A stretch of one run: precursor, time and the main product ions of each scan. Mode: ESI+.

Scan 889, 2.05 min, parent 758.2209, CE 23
# m/z | relative abundance
299.061 | 1.000
429.089 | 0.855
503.107 | 0.653
355.069 | 0.596
415.036 | 0.568
281.051 | 0.455
359.028 | 0.443
221.085 | 0.205
239.095 | 0.203
341.018 | 0.173

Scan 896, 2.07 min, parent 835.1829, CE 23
# m/z | relative abundance
451.100 | 1.000
357.067 | 0.865
228.962 | 0.853
356.069 | 0.819
736.604 | 0.725
475.198 | 0.666
355.069 | 0.633
299.063 | 0.626
825.294 | 0.613
238.920 | 0.580

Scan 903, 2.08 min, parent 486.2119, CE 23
# m/z | relative abundance
102.128 | 1.000
254.824 | 0.663
228.972 | 0.640
86.116 | 0.583
51.930 | 0.571
59.895 | 0.554
455.682 | 0.535
76.014 | 0.491
133.066 | 0.490

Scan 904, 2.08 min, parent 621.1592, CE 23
# m/z | relative abundance
193.049 | 1.000
578.137 | 0.927
194.053 | 0.410
149.023 | 0.216
237.076 | 0.170
621.158 | 0.106
238.079 | 0.102
577.132 | 0.068
150.027 | 0.067
68.094 | 0.037

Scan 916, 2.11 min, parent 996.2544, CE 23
# m/z | relative abundance
193.050 | 1.000
385.091 | 0.846
961.217 | 0.818
577.132 | 0.733
769.174 | 0.646
237.076 | 0.618
429.117 | 0.481
621.159 | 0.385
813.200 | 0.375
599.115 | 0.194

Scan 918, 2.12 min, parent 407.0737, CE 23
# m/z | relative abundance
407.073 | 1.000
228.964 | 0.007

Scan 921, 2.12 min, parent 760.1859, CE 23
# m/z | relative abundance
299.062 | 1.000
193.050 | 0.851
505.106 | 0.726
431.087 | 0.544
429.089 | 0.514
301.060 | 0.486
281.052 | 0.411
385.092 | 0.410
430.089 | 0.407
355.070 | 0.382

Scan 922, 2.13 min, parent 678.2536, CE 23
# m/z | relative abundance
202.089 | 1.000
508.414 | 0.558
102.128 | 0.492
82.032 | 0.488
83.076 | 0.486
166.158 | 0.458
296.859 | 0.424

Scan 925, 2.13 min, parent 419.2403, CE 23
# m/z | relative abundance
419.240 | 1.000

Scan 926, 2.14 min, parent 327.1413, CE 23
# m/z | relative abundance
327.141 | 1.000
271.079 | 0.012

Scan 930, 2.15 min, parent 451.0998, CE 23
# m/z | relative abundance
451.099 | 1.000

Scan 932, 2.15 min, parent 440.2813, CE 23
# m/z | relative abundance
311.130 | 1.000
440.281 | 0.151
202.066 | 0.044
228.970 | 0.030
416.479 | 0.025
219.175 | 0.025
110.980 | 0.024
284.068 | 0.022
73.949 | 0.022
316.190 | 0.022

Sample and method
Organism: Homo sapiens
Acquired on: Thermo Orbitrap Exploris 240
Time: 72 hours post infection
Material: cultured fibroblast cells
Strain: HFF-hTERT fibroblasts
Treatment: mock infection
This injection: infection status: Uninfected; sample source: Primary human fibroblast cells (HFF)
Title: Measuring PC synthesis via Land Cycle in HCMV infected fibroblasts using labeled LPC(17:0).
